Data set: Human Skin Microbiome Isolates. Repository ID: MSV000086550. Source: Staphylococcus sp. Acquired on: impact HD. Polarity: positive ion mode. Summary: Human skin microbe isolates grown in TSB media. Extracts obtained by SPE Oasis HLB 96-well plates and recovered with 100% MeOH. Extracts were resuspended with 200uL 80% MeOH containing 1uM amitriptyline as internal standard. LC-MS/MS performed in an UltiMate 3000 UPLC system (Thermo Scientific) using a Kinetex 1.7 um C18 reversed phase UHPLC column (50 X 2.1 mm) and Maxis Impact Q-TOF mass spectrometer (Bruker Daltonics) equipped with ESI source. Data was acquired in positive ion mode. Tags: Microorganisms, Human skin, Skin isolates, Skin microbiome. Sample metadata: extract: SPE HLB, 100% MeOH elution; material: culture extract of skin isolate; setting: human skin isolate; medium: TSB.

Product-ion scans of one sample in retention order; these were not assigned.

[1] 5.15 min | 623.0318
ions <- data.frame(mz = c(125.964, 269.924, 289.931, 291.926, 311.935, 331.944, 333.939, 351.952, 353.946, 373.957, 393.963, 395.958, 413.970, 415.966, 455.981, 457.978, 475.989, 477.986, 478.985, 540.004, 541.008, 558.015, 623.032),
  intensity = c(48, 41, 66, 38, 38, 115, 45, 101, 44, 41, 226, 41, 156, 127, 197, 85, 217, 369, 41, 999, 112, 340, 931))

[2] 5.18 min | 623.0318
ions <- data.frame(mz = c(269.923, 287.934, 289.930, 290.915, 291.925, 309.938, 331.943, 351.952, 353.946, 373.954, 393.963, 395.959, 413.970, 415.965, 455.982, 457.978, 475.989, 477.986, 540.004, 541.007, 558.016, 623.032),
  intensity = c(51, 47, 70, 53, 40, 39, 120, 96, 46, 48, 241, 54, 181, 146, 213, 52, 238, 365, 999, 109, 322, 896))

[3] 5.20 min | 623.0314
ions <- data.frame(mz = c(269.922, 287.933, 289.931, 290.915, 291.927, 331.944, 333.940, 351.950, 353.946, 373.955, 393.964, 395.959, 413.971, 415.965, 455.982, 457.976, 475.989, 477.985, 478.978, 540.004, 541.006, 558.014, 623.032),
  intensity = c(46, 44, 64, 40, 44, 125, 38, 110, 59, 46, 219, 40, 140, 142, 183, 65, 217, 397, 38, 999, 97, 325, 938))

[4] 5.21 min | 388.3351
ions <- data.frame(mz = c(88.043, 114.064, 130.975, 132.076, 133.080, 148.988, 150.091, 176.986, 225.028, 283.250, 284.253, 285.253, 388.335),
  intensity = c(34, 83, 68, 655, 65, 52, 38, 43, 26, 999, 187, 39, 99))

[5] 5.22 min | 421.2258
ions <- data.frame(mz = c(98.947, 112.961, 116.956, 130.975, 131.980, 146.956, 148.989, 167.004, 171.038, 187.007, 203.028, 205.017, 211.126, 221.038, 321.132, 322.139, 415.973, 419.177, 419.268, 421.225),
  intensity = c(85, 184, 99, 746, 101, 591, 453, 103, 97, 74, 150, 76, 123, 656, 767, 198, 103, 502, 154, 999))

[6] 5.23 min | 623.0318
ions <- data.frame(mz = c(125.964, 269.923, 287.934, 289.932, 291.926, 329.949, 331.943, 351.951, 353.947, 393.963, 395.958, 413.970, 415.967, 455.984, 457.979, 475.990, 477.984, 478.981, 540.004, 541.008, 558.015, 559.018, 623.032),
  intensity = c(45, 49, 56, 69, 40, 43, 135, 86, 53, 236, 48, 169, 128, 199, 74, 226, 371, 54, 999, 103, 333, 37, 899))

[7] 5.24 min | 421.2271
ions <- data.frame(mz = c(98.946, 100.961, 112.962, 130.975, 134.969, 146.957, 148.988, 164.968, 167.000, 187.009, 203.026, 221.038, 321.133, 322.136, 393.961, 415.973, 419.176, 421.225),
  intensity = c(118, 94, 132, 864, 123, 535, 318, 171, 289, 87, 167, 489, 999, 225, 139, 99, 762, 861))

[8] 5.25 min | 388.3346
ions <- data.frame(mz = c(70.030, 88.044, 109.072, 114.062, 130.979, 132.076, 133.079, 211.989, 283.249, 284.253, 285.254, 388.333),
  intensity = c(41, 102, 46, 95, 99, 774, 47, 41, 999, 290, 73, 230))

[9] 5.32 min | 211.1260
ions <- data.frame(mz = c(70.030, 72.009, 86.065, 98.030, 110.031, 114.063, 115.070, 126.051, 127.058, 138.102, 139.107, 150.039, 153.041, 154.050, 155.054, 155.132, 166.100, 183.128, 211.125),
  intensity = c(574, 70, 180, 999, 63, 259, 70, 52, 97, 535, 59, 80, 154, 437, 140, 123, 94, 220, 888))

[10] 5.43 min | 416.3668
ions <- data.frame(mz = c(84.049, 95.054, 107.056, 119.058, 132.075, 148.986, 297.267, 298.269, 299.276, 309.269, 416.366),
  intensity = c(24, 39, 29, 36, 45, 35, 999, 369, 50, 36, 112))

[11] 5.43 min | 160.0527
ions <- data.frame(mz = c(115.026, 117.028, 130.038, 131.041, 132.054, 142.040, 143.047, 160.053),
  intensity = c(247, 111, 999, 92, 229, 53, 235, 194))

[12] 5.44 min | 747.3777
ions <- data.frame(mz = c(129.077, 194.982, 244.113, 285.128, 353.153, 388.149, 501.238, 518.293, 535.282, 537.297, 568.288, 569.290, 686.343, 730.375, 747.378),
  intensity = c(30, 62, 29, 33, 42, 43, 30, 35, 33, 31, 41, 50, 37, 29, 999))

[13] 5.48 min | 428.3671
ions <- data.frame(mz = c(84.048, 85.069, 97.071, 111.052, 121.073, 148.986, 158.941, 247.233, 309.268, 310.272, 311.278, 428.367),
  intensity = c(26, 25, 53, 38, 33, 29, 32, 24, 999, 426, 71, 77))

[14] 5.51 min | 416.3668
ions <- data.frame(mz = c(71.051, 95.054, 109.073, 283.250, 284.253, 297.267, 298.271, 299.277, 416.368),
  intensity = c(13, 31, 13, 432, 89, 999, 252, 16, 72))

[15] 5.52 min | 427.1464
ions <- data.frame(mz = c(99.012, 121.076, 130.976, 171.036, 223.034, 309.198, 309.267, 310.269, 311.283, 427.145),
  intensity = c(65, 63, 53, 92, 75, 53, 999, 194, 113, 164))

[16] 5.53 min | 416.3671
ions <- data.frame(mz = c(81.037, 130.973, 283.250, 284.253, 297.267, 298.270, 299.276, 416.367),
  intensity = c(12, 14, 750, 216, 999, 221, 20, 137))

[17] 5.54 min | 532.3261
ions <- data.frame(mz = c(102.064, 194.984, 311.285, 312.286, 313.289, 341.297, 408.340, 409.328, 532.326),
  intensity = c(86, 37, 999, 233, 53, 56, 60, 37, 219))

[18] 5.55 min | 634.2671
ions <- data.frame(mz = c(142.912, 204.012, 237.097, 311.283, 312.286, 368.342, 437.182, 510.278, 511.285, 541.229, 634.267),
  intensity = c(70, 158, 36, 999, 242, 214, 32, 377, 73, 33, 273))

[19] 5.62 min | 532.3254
ions <- data.frame(mz = c(102.063, 171.044, 311.284, 312.288, 408.337, 437.192, 532.331),
  intensity = c(86, 55, 999, 278, 111, 73, 207))

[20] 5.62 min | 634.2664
ions <- data.frame(mz = c(204.010, 311.283, 312.284, 368.343, 395.159, 510.282, 511.283, 634.274),
  intensity = c(253, 999, 178, 141, 57, 289, 136, 221))

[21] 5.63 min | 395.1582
ions <- data.frame(mz = c(130.975, 395.157),
  intensity = c(40, 999))

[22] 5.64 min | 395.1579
ions <- data.frame(mz = c(395.158),
  intensity = c(999))

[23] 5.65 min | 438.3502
ions <- data.frame(mz = c(132.076, 133.080, 229.140, 303.110, 323.284, 395.158, 396.161, 397.161, 398.234, 413.171, 438.350),
  intensity = c(543, 31, 54, 27, 37, 528, 155, 39, 39, 46, 999))

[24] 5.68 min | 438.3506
ions <- data.frame(mz = c(132.076, 133.079, 229.141, 309.266, 395.158, 396.160, 413.180, 438.348),
  intensity = c(476, 39, 82, 51, 999, 183, 33, 691))

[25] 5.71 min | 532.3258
ions <- data.frame(mz = c(102.061, 142.059, 222.022, 311.283, 312.286, 363.159, 408.339, 437.194, 438.191, 532.325),
  intensity = c(74, 19, 24, 999, 302, 37, 65, 33, 19, 221))

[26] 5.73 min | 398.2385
ions <- data.frame(mz = c(171.040, 297.266, 340.345, 396.231, 398.238),
  intensity = c(54, 78, 59, 56, 999))

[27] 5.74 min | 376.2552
ions <- data.frame(mz = c(86.027, 117.043, 119.058, 120.061, 131.060, 138.067, 145.077, 146.079, 159.094, 185.107, 204.156, 223.028, 270.167, 289.191, 376.256),
  intensity = c(185, 195, 501, 57, 105, 47, 999, 141, 396, 90, 40, 50, 42, 50, 192))

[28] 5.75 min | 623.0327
ions <- data.frame(mz = c(269.923, 289.930, 329.948, 331.944, 333.940, 351.952, 393.964, 413.970, 415.966, 455.983, 457.979, 475.988, 477.986, 540.004, 541.005, 558.015, 623.031),
  intensity = c(50, 75, 46, 126, 46, 64, 242, 123, 145, 191, 57, 230, 428, 999, 92, 332, 975))

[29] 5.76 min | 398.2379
ions <- data.frame(mz = c(297.267, 398.238),
  intensity = c(67, 999))

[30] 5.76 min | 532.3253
ions <- data.frame(mz = c(102.061, 311.284, 312.288, 408.336, 520.298, 529.349, 532.327),
  intensity = c(150, 999, 273, 95, 101, 58, 315))

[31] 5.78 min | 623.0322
ions <- data.frame(mz = c(125.964, 269.923, 287.934, 289.931, 290.914, 311.937, 331.943, 333.940, 351.951, 353.947, 373.954, 393.964, 413.970, 415.967, 455.982, 457.978, 475.990, 477.985, 478.982, 540.004, 541.008, 558.015, 623.031),
  intensity = c(43, 43, 46, 66, 41, 39, 115, 39, 88, 49, 40, 200, 142, 120, 194, 69, 231, 380, 39, 999, 94, 274, 936))

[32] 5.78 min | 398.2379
ions <- data.frame(mz = c(167.000, 174.994, 283.250, 311.282, 398.240),
  intensity = c(126, 139, 219, 453, 999))

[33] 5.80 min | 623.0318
ions <- data.frame(mz = c(269.923, 287.935, 289.930, 331.944, 333.942, 351.951, 353.947, 373.954, 393.963, 395.960, 413.970, 415.965, 455.981, 457.978, 475.989, 477.985, 540.004, 541.006, 558.016, 623.032),
  intensity = c(54, 45, 84, 141, 45, 96, 54, 46, 223, 49, 156, 126, 209, 71, 230, 383, 999, 91, 324, 972))

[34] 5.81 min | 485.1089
ions <- data.frame(mz = c(485.110),
  intensity = c(999))

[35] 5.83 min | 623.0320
ions <- data.frame(mz = c(269.922, 287.935, 289.930, 290.916, 291.926, 329.948, 331.943, 351.951, 353.945, 373.955, 393.964, 395.960, 413.970, 415.966, 455.982, 457.980, 475.989, 477.985, 540.003, 541.007, 558.014, 623.031),
  intensity = c(47, 46, 86, 51, 50, 39, 116, 88, 43, 45, 249, 47, 138, 126, 208, 67, 232, 392, 999, 107, 350, 871))

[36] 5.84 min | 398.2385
ions <- data.frame(mz = c(311.282, 312.280, 398.239),
  intensity = c(999, 132, 495))

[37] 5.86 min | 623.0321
ions <- data.frame(mz = c(125.965, 269.923, 289.931, 290.914, 291.925, 311.935, 329.948, 331.945, 333.938, 351.951, 353.945, 373.957, 393.964, 413.971, 415.966, 455.984, 457.977, 475.989, 477.984, 478.984, 540.003, 541.007, 558.015, 623.032),
  intensity = c(45, 41, 79, 43, 48, 44, 39, 130, 50, 103, 48, 43, 260, 146, 141, 218, 73, 230, 406, 42, 999, 90, 359, 939))

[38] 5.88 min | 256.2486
ions <- data.frame(mz = c(69.034, 74.025, 88.042, 102.062, 116.079, 154.049, 197.108, 256.249),
  intensity = c(28, 54, 81, 141, 52, 19, 18, 999))

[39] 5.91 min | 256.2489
ions <- data.frame(mz = c(83.052, 88.043, 102.061, 116.076, 130.096, 155.038, 186.163, 211.031, 256.248),
  intensity = c(29, 73, 114, 17, 17, 29, 27, 18, 999))

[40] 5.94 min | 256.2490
ions <- data.frame(mz = c(88.043, 102.061, 116.079, 130.097, 144.115, 183.031, 186.166, 256.248),
  intensity = c(107, 125, 78, 31, 58, 25, 33, 999))

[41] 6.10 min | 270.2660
ions <- data.frame(mz = c(88.043, 102.061, 214.199, 270.264),
  intensity = c(55, 144, 60, 999))

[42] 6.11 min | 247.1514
ions <- data.frame(mz = c(83.027, 98.031, 103.022, 107.032, 120.053, 124.060, 125.062, 148.062, 153.044, 154.051, 165.090),
  intensity = c(92, 65, 79, 111, 310, 999, 52, 252, 48, 86, 139))

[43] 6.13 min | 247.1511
ions <- data.frame(mz = c(83.028, 98.030, 107.031, 120.053, 124.059, 125.060, 148.063, 154.050, 165.093),
  intensity = c(82, 54, 72, 176, 999, 82, 122, 221, 83))

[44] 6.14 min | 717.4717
ions <- data.frame(mz = c(137.107, 176.970, 194.983, 195.988, 225.204, 483.225, 523.470, 524.471, 525.479, 545.454, 546.460, 549.483, 717.469),
  intensity = c(19, 25, 999, 82, 17, 19, 160, 81, 26, 31, 31, 18, 140))

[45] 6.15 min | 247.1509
ions <- data.frame(mz = c(98.029, 120.053, 124.060, 125.063, 148.062, 154.049, 165.092, 189.092),
  intensity = c(64, 168, 999, 84, 253, 133, 54, 61))

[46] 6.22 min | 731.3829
ions <- data.frame(mz = c(93.035, 194.982, 196.987, 211.060, 269.143, 520.299, 521.300, 522.307, 535.478, 537.478, 538.489, 557.453, 561.482, 644.009, 658.302, 675.311, 676.319, 677.319, 714.378, 715.392, 716.388, 729.471, 731.384),
  intensity = c(10, 233, 11, 22, 10, 69, 27, 10, 21, 11, 13, 11, 15, 22, 12, 49, 24, 12, 81, 67, 27, 20, 999))

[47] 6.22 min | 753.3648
ions <- data.frame(mz = c(194.985, 198.957, 263.126, 437.177, 558.275, 559.284, 583.465, 751.455, 753.366),
  intensity = c(19, 19, 11, 12, 32, 14, 13, 36, 999))

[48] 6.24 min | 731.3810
ions <- data.frame(mz = c(189.064, 194.983, 211.060, 401.201, 464.235, 520.301, 521.307, 535.478, 536.470, 537.491, 538.492, 557.453, 644.026, 675.316, 676.330, 677.316, 714.375, 715.389, 729.458, 731.380),
  intensity = c(14, 365, 14, 17, 18, 75, 32, 16, 15, 28, 18, 17, 41, 16, 15, 29, 77, 32, 36, 999))

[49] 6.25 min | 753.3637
ions <- data.frame(mz = c(184.054, 194.982, 198.953, 360.180, 558.277, 751.452, 753.365),
  intensity = c(21, 35, 47, 24, 39, 62, 999))

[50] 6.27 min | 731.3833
ions <- data.frame(mz = c(194.983, 195.986, 211.060, 226.935, 520.295, 522.295, 535.473, 536.479, 537.477, 561.483, 644.013, 675.321, 714.388, 729.467, 731.379),
  intensity = c(738, 36, 35, 35, 68, 32, 71, 58, 45, 38, 81, 44, 81, 74, 999))

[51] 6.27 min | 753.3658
ions <- data.frame(mz = c(194.983, 198.958, 226.936, 299.247, 751.442, 753.364),
  intensity = c(164, 85, 48, 53, 116, 999))
